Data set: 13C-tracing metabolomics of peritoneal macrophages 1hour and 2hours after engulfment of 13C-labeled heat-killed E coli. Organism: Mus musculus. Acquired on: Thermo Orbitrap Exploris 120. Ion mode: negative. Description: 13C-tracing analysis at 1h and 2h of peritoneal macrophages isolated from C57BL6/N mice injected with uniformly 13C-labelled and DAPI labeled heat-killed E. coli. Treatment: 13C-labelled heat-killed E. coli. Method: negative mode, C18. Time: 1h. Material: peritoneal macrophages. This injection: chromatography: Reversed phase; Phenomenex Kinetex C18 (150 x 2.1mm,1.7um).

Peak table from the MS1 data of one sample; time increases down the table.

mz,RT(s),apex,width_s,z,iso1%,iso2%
848.650,158,2.7e5,3,-,-,-
680.473,158,2.3e5,8,-,-,-
793.558,158,2.1e5,26,-,-,-
661.376,158,1.6e5,6,-,-,-
817.580,158,1.3e5,4,-,-,-
821.628,158,1.1e5,4,-,-,-
343.177,158,1.1e5,3,-,-,-
387.294,158,1.1e5,5,-,-,-
566.248,158,7.5e4,5,-,-,-
707.487,159,2.8e5,2,-,-,-
323.190,159,2.1e5,2,-,-,-
199.007,159,1.5e5,4,-,-,-
580.361,159,1.4e5,9,-,-,-
828.568,159,1.4e5,5,-,-,-
669.299,159,1.3e5,4,-,-,-
525.357,159,1.1e5,6,-,-,-
167.837,159,1.0e5,2,-,-,-
770.530,159,1.7e5,5,-,-,-
735.478,159,9.0e4,4,-,-,-
724.988,159,2.0e5,2,-,-,-
248.973,159,1.8e5,16,-,-,-
125.900,159,1.2e5,4,-,-,-
703.595,159,8.6e4,3,-,-,-
141.017,160,3.4e5,16,-,-,-
178.067,160,2.0e5,7,-,-,-
389.335,160,1.5e5,5,-,-,-
841.579,160,1.4e5,4,-,-,-
80.002,160,1.1e5,4,-,-,-
457.275,160,9.8e4,5,-,-,-
819.596,160,7.2e4,2,-,-,-
339.209,160,2.4e5,3,-,-,-
768.550,160,1.7e5,5,-,-,-
539.391,160,1.5e5,4,-,-,-
185.075,160,1.5e5,10,-,-,-
382.263,160,1.3e5,1,-,-,-
256.236,160,1.2e5,10,-,-,-
648.308,160,1.2e5,10,-,-,-
411.288,160,1.0e5,4,-,-,-
291.067,160,9.1e4,3,-,-,-
633.529,160,2.5e5,2,1,56,-
779.577,160,1.5e5,2,-,-,-
699.516,160,1.5e5,4,-,-,-
914.584,160,1.5e5,2,-,-,-
673.965,160,1.5e5,3,-,-,-
842.547,160,1.4e5,9,-,-,-
866.591,160,1.2e5,5,-,-,-
278.188,160,1.1e5,4,-,-,-
618.485,160,1.0e5,5,-,-,-
715.511,160,3.5e5,9,-,-,-
752.589,160,1.6e5,2,-,-,-
351.231,160,1.5e5,22,-,-,-
443.268,160,1.2e5,6,-,-,-
335.021,160,1.2e5,5,-,-,-
179.910,160,1.1e5,5,-,-,-
574.478,160,9.9e4,2,-,-,-
822.649,160,9.9e4,3,-,-,-
792.554,161,4.0e5,7,-,-,-
91.317,161,3.3e5,1,-,-,-
509.386,161,2.7e5,2,-,-,-
556.317,161,1.9e5,3,-,-,-
447.245,161,1.9e5,4,-,-,-
458.260,161,1.8e5,2,-,-,-
814.559,161,1.6e5,5,-,-,-
713.426,161,1.5e5,6,-,-,-
72.993,161,1.5e5,29,-,-,-
187.098,161,1.4e5,8,-,-,-
121.016,161,1.4e5,1,-,-,-
372.294,161,1.2e5,5,-,-,-
844.607,161,1.1e5,6,-,-,-
521.387,161,1.1e5,2,-,-,-
699.497,161,1.7e5,11,-,-,-
167.837,161,1.4e5,2,-,-,-
160.911,161,1.3e5,4,-,-,-
341.043,161,1.1e5,2,-,-,-
479.118,161,1.5e5,2,-,-,-
335.236,161,1.5e5,2,-,-,-
873.577,161,1.4e5,3,-,-,-
649.303,161,1.3e5,2,-,-,-
169.834,161,1.1e5,5,-,-,-
154.869,161,9.1e4,2,-,-,-
441.253,161,8.1e4,2,-,-,-
465.085,161,2.5e5,2,-,-,-
299.259,161,2.2e5,3,-,-,-
584.516,161,2.0e5,3,-,-,-
362.282,161,1.6e5,5,-,-,-
135.042,161,1.3e5,5,-,-,-
735.980,161,1.0e5,4,-,-,-
144.041,161,9.9e4,6,-,-,-
279.163,161,8.9e4,3,-,-,-
329.249,162,4.4e5,2,-,-,-
466.310,162,1.8e5,4,-,-,-
297.244,162,1.7e5,3,-,-,-
132.954,162,1.3e5,6,-,-,-
575.248,162,1.3e5,5,-,-,-
846.561,162,1.0e5,1,-,-,-
187.061,162,6.1e4,2,-,-,-
822.559,162,1.6e5,5,-,-,-
773.634,162,1.0e5,1,-,-,-
736.528,162,1.0e5,2,-,-,-
701.535,162,9.7e4,4,-,-,-
774.636,162,9.7e4,1,-,-,-
706.987,162,9.1e4,2,-,-,-
97.579,162,7.8e4,2,-,-,-
405.304,162,6.9e4,2,-,-,-
91.317,162,2.9e5,2,-,-,-
255.088,162,1.3e5,3,-,-,-
595.370,162,9.2e4,3,-,-,-
369.268,163,6.2e5,4,-,-,-
583.513,163,4.7e5,3,-,-,-
266.151,163,1.8e5,7,-,-,-
864.121,163,1.4e5,3,-,-,-
822.650,163,1.2e5,2,-,-,-
114.936,163,1.1e5,4,-,-,-
439.301,163,1.1e5,5,-,-,-
125.899,163,9.3e4,7,-,-,-
78.919,163,6.0e5,16,-,-,-
505.375,163,1.5e5,1,-,-,-
547.235,163,1.0e5,3,-,-,-
159.066,163,8.8e4,3,-,-,-
688.581,163,8.6e4,2,-,-,-
134.897,163,2.9e5,4,-,-,-
768.620,163,2.5e5,2,-,-,-
680.973,163,2.4e5,2,-,-,-
770.626,163,2.3e5,2,-,-,-
132.868,163,2.2e5,9,-,-,-
89.024,163,2.1e5,12,-,-,-
681.553,163,2.0e5,2,-,-,-
767.616,163,2.0e5,2,-,-,-
737.492,163,1.8e5,3,-,-,-
127.341,163,1.4e5,4,-,-,-
134.891,163,1.3e5,1,-,-,-
147.019,163,1.3e5,1,-,-,-
369.241,163,1.1e5,5,-,-,-
674.470,163,1.0e5,8,-,-,-
140.986,163,9.8e4,2,-,-,-
480.310,164,4.8e5,5,1,31,-
769.624,164,2.6e5,2,-,-,-
97.328,164,2.5e5,5,-,-,-
744.555,164,2.5e5,13,-,-,-
847.569,164,2.1e5,7,-,-,-
772.633,164,1.8e5,2,-,-,-
868.607,164,1.7e5,2,-,-,-
612.386,164,1.6e5,2,-,-,-
766.613,164,1.6e5,2,-,-,-
674.973,164,1.5e5,11,-,-,-
762.529,164,1.5e5,4,-,-,-
725.494,164,1.4e5,7,-,-,-
278.055,164,1.2e5,4,-,-,-
80.975,164,1.0e5,1,-,-,-
841.577,164,1.0e5,2,-,-,-
313.165,164,9.3e4,3,-,-,-
330.292,164,1.4e5,8,-,-,-
411.348,164,1.1e5,2,-,-,-
758.526,164,7.9e4,2,-,-,-
275.072,164,1.1e5,2,-,-,-
697.464,164,1.0e5,5,-,-,-
735.478,164,8.9e4,2,-,-,-
420.152,164,2.3e5,3,-,-,-
759.518,164,1.3e5,2,-,-,-
533.420,164,8.9e4,3,-,-,-
450.297,164,7.7e4,4,-,-,-
724.988,165,2.6e5,2,-,-,-
411.288,165,1.5e5,5,-,-,-
408.269,165,1.4e5,2,-,-,-
240.077,165,1.2e5,6,-,-,-
192.083,165,1.2e5,2,-,-,-
754.552,165,1.1e5,4,-,-,-
737.994,165,1.0e5,3,-,-,-
121.016,165,9.7e4,3,-,-,-
112.999,165,9.7e4,3,-,-,-
842.588,165,9.3e4,3,-,-,-
781.572,165,9.3e4,8,-,-,-
609.528,165,4.6e5,1,-,-,-
134.865,165,1.3e5,9,-,-,-
338.237,165,1.3e5,8,-,-,-
863.565,165,1.1e5,4,-,-,-
677.449,165,7.6e4,1,-,-,-
68.996,165,1.9e5,17,-,-,-
823.441,165,1.7e5,18,-,-,-
80.002,165,1.4e5,8,-,-,-
451.292,165,1.2e5,8,-,-,-
158.912,165,1.2e5,11,-,-,-
275.050,165,1.0e5,5,-,-,-
417.172,165,9.9e4,3,-,-,-
367.246,166,3.6e5,4,-,-,-
71.014,166,1.5e5,7,-,-,-
134.897,166,2.6e5,2,-,-,-
471.274,166,1.8e5,7,-,-,-
389.286,166,1.8e5,9,-,-,-
572.516,166,1.5e5,2,-,-,-
661.376,166,1.5e5,7,-,-,-
166.994,166,1.4e5,3,-,-,-
866.592,166,1.1e5,6,-,-,-
114.936,166,9.9e4,1,-,-,-
513.303,166,9.8e4,9,-,-,-
556.317,166,8.0e4,3,-,-,-
291.067,166,7.5e4,4,-,-,-
83.025,166,7.0e4,2,-,-,-
369.268,166,6.4e5,4,-,-,-
721.503,166,1.4e5,3,-,-,-
281.129,166,1.3e5,6,-,-,-
149.995,166,1.1e5,8,-,-,-
482.334,167,2.4e5,3,-,-,-
178.067,167,2.0e5,2,-,-,-
365.238,167,1.5e5,17,-,-,-
127.341,167,1.5e5,2,-,-,-
797.554,167,1.4e5,7,-,-,-
185.075,167,1.3e5,4,-,-,-
523.341,167,1.3e5,7,-,-,-
602.357,167,1.3e5,3,-,-,-
457.275,167,8.0e4,2,-,-,-
396.296,167,8.0e4,2,-,-,-
160.038,167,1.4e5,11,-,-,-
278.188,167,1.3e5,4,-,-,-
504.211,167,1.2e5,2,-,-,-
719.487,167,1.2e5,5,-,-,-
256.236,167,1.1e5,7,-,-,-
255.088,167,8.2e4,4,-,-,-
793.580,167,8.1e4,2,-,-,-
521.219,167,7.1e4,2,-,-,-
667.314,167,7.0e4,2,-,-,-
80.280,167,6.0e5,11,-,-,-
741.527,167,3.0e5,10,-,-,-
509.330,167,1.5e5,3,-,-,-
574.478,167,1.4e5,2,-,-,-
735.982,167,1.4e5,2,-,-,-
736.529,167,1.2e5,11,-,-,-
819.532,167,1.1e5,3,-,-,-
173.046,167,1.1e5,2,-,-,-
461.349,167,1.0e5,2,-,-,-
573.322,167,8.3e4,4,-,-,-
365.279,167,5.4e5,4,-,-,-
365.280,167,5.0e5,4,-,-,-
517.278,167,3.8e5,28,-,-,-
509.386,167,2.7e5,5,-,-,-
564.250,167,1.3e5,14,-,-,-
734.437,167,7.7e4,3,-,-,-
127.841,168,9.1e4,9,-,-,-
240.077,168,9.1e4,3,-,-,-
701.476,168,1.7e5,10,-,-,-
391.262,168,1.6e5,2,-,-,-
159.942,168,9.8e4,2,-,-,-
80.975,168,9.8e4,3,-,-,-
798.537,168,1.6e5,2,-,-,-
306.201,168,1.2e5,5,-,-,-
673.965,168,1.2e5,5,-,-,-
146.035,168,8.9e4,1,-,-,-
740.522,168,4.8e5,14,-,-,-
775.548,168,2.2e5,3,-,-,-
97.328,168,2.0e5,2,-,-,-
166.994,168,1.5e5,3,-,-,-
125.900,168,1.5e5,9,-,-,-
797.534,168,1.5e5,2,-,-,-
347.262,168,1.3e5,5,-,-,-
527.253,168,8.4e4,2,-,-,-
367.246,169,3.3e5,5,-,-,-
591.342,169,1.6e5,2,-,-,-
762.529,169,1.6e5,4,-,-,-
435.164,169,1.5e5,6,-,-,-
726.544,169,1.4e5,2,-,-,-
754.551,169,1.2e5,2,-,-,-
91.816,169,1.2e5,3,-,-,-
331.284,169,1.1e5,8,-,-,-
746.513,169,1.0e5,1,-,-,-
341.044,169,9.1e4,3,-,-,-
618.484,169,8.0e4,2,-,-,-
509.384,169,2.8e5,6,-,-,-
365.285,169,2.6e5,4,-,-,-
780.472,169,2.0e5,13,-,-,-
389.331,169,1.8e5,2,-,-,-
160.868,169,1.2e5,6,-,-,-
521.387,169,1.1e5,3,-,-,-
443.268,169,1.0e5,7,-,-,-
571.513,169,5.0e5,2,1,45,-
101.024,169,1.4e5,6,-,-,-
680.973,170,1.2e5,3,-,-,-
135.042,170,1.2e5,5,-,-,-
125.899,170,1.1e5,15,-,-,-
439.301,170,8.4e4,2,-,-,-
80.280,170,5.6e5,1,-,-,-
367.246,170,3.6e5,5,-,-,-
822.438,170,3.0e5,17,-,-,-
80.391,170,2.3e5,18,-,-,-
518.281,170,1.5e5,13,-,-,-
823.645,170,1.5e5,2,-,-,-
127.341,170,1.4e5,3,-,-,-
83.170,170,1.2e5,8,-,-,-
699.497,170,1.2e5,6,-,-,-
915.588,170,1.1e5,2,-,-,-
529.297,170,1.1e5,2,-,-,-
863.564,170,8.8e4,2,-,-,-
337.205,170,8.6e4,2,-,-,-
611.330,170,8.5e4,2,-,-,-
575.248,170,8.4e4,4,-,-,-
305.249,170,2.2e5,2,-,-,-
509.330,170,1.2e5,1,-,-,-
134.865,170,1.2e5,2,-,-,-
777.564,170,1.2e5,3,-,-,-
765.527,170,1.0e5,5,-,-,-
814.560,170,9.6e4,2,-,-,-
126.905,170,8.9e4,3,-,-,-
275.071,171,1.4e5,3,-,-,-
144.041,171,1.1e5,4,-,-,-
121.016,171,1.0e5,2,-,-,-
168.989,171,1.0e5,3,-,-,-
199.007,171,1.2e5,3,-,-,-
275.049,171,1.0e5,2,-,-,-
411.288,171,8.0e4,3,-,-,-
820.499,171,6.5e4,3,-,-,-
509.337,171,3.6e5,28,1,21,-
366.252,171,1.1e5,4,-,-,-
91.816,171,9.9e4,2,-,-,-
393.312,171,7.9e4,3,-,-,-
80.280,171,4.7e5,6,-,-,-
311.296,171,3.8e5,3,-,-,-
91.317,171,3.0e5,7,-,-,-
167.837,171,1.6e5,15,-,-,-
688.482,171,1.4e5,8,-,-,-
341.169,171,1.0e5,3,-,-,-
75.009,171,9.6e4,4,-,-,-
763.588,171,9.2e4,4,-,-,-
147.019,171,8.8e4,2,-,-,-
311.981,171,8.4e4,2,-,-,-
641.591,171,8.0e4,3,-,-,-
365.279,172,5.6e5,6,-,-,-
509.385,172,3.0e5,2,-,-,-
83.058,172,2.4e5,2,-,-,-
525.357,172,1.8e5,4,-,-,-
767.520,172,1.4e5,6,-,-,-
588.359,172,1.0e5,3,-,-,-
305.216,172,9.2e4,5,-,-,-
330.292,172,8.7e4,5,-,-,-
898.490,172,8.5e4,2,-,-,-
365.290,172,1.6e5,8,-,-,-
127.341,172,1.4e5,1,-,-,-
160.938,172,1.3e5,9,-,-,-
523.341,172,1.3e5,20,-,-,-
112.999,172,1.2e5,12,-,-,-
761.562,172,8.1e4,2,-,-,-
75.506,172,7.3e4,2,-,-,-
367.248,172,3.0e5,2,-,-,-
509.328,172,2.1e5,2,-,-,-
389.288,172,1.8e5,6,-,-,-
80.975,172,1.3e5,18,-,-,-
673.462,172,1.1e5,9,-,-,-
343.995,172,1.1e5,4,-,-,-
313.165,172,9.4e4,2,-,-,-
748.566,172,8.2e4,4,-,-,-
291.067,172,8.0e4,4,-,-,-
443.233,172,1.1e5,5,-,-,-
746.513,172,1.0e5,2,-,-,-
734.436,172,8.4e4,2,-,-,-
115.040,172,6.3e4,2,-,-,-
255.088,173,1.1e5,2,-,-,-
341.167,173,9.1e4,6,-,-,-
701.533,173,1.3e5,6,-,-,-
149.995,173,1.1e5,4,-,-,-
785.509,173,1.0e5,2,-,-,-
129.056,173,9.1e4,3,-,-,-
127.341,173,1.5e5,2,-,-,-
871.691,173,1.3e5,5,-,-,-
293.175,173,1.2e5,1,-,-,-
773.534,174,4.7e5,9,-,-,-
465.318,174,1.0e5,4,-,-,-
866.591,174,9.5e4,4,-,-,-
758.527,174,8.9e4,2,-,-,-
573.322,174,8.9e4,3,-,-,-
842.586,174,8.8e4,7,-,-,-
515.361,174,8.7e4,1,-,-,-
710.472,174,2.3e5,2,2,80,-
71.014,174,1.6e5,27,-,-,-
700.988,174,1.5e5,6,-,-,-
306.201,174,1.4e5,6,-,-,-
134.865,174,1.0e5,3,-,-,-
411.234,174,8.3e4,2,-,-,-
146.035,174,8.0e4,3,-,-,-
698.513,174,4.0e5,19,1,47,-
848.453,174,1.4e5,2,-,-,-
389.331,174,1.4e5,4,-,-,-
846.561,174,1.3e5,1,-,-,-
439.301,174,1.2e5,12,-,-,-
739.513,174,9.7e4,3,-,-,-
817.579,174,8.4e4,4,-,-,-
536.406,174,6.8e4,2,-,-,-
365.280,174,5.2e5,5,-,-,-
83.025,174,1.5e5,6,-,-,-
501.248,174,9.4e4,3,-,-,-
687.543,174,8.8e4,2,-,-,-
173.046,174,7.8e4,2,-,-,-
378.294,174,7.2e4,2,-,-,-
91.317,175,3.1e5,3,-,-,-
737.492,175,2.0e5,2,-,-,-
97.328,175,1.5e5,3,-,-,-
686.969,175,1.2e5,4,-,-,-
240.077,175,1.0e5,4,-,-,-
733.503,175,1.0e5,3,-,-,-
281.129,175,8.2e4,2,-,-,-
844.607,175,8.2e4,3,-,-,-
151.874,175,8.1e4,6,-,-,-
91.567,175,7.9e4,5,-,-,-
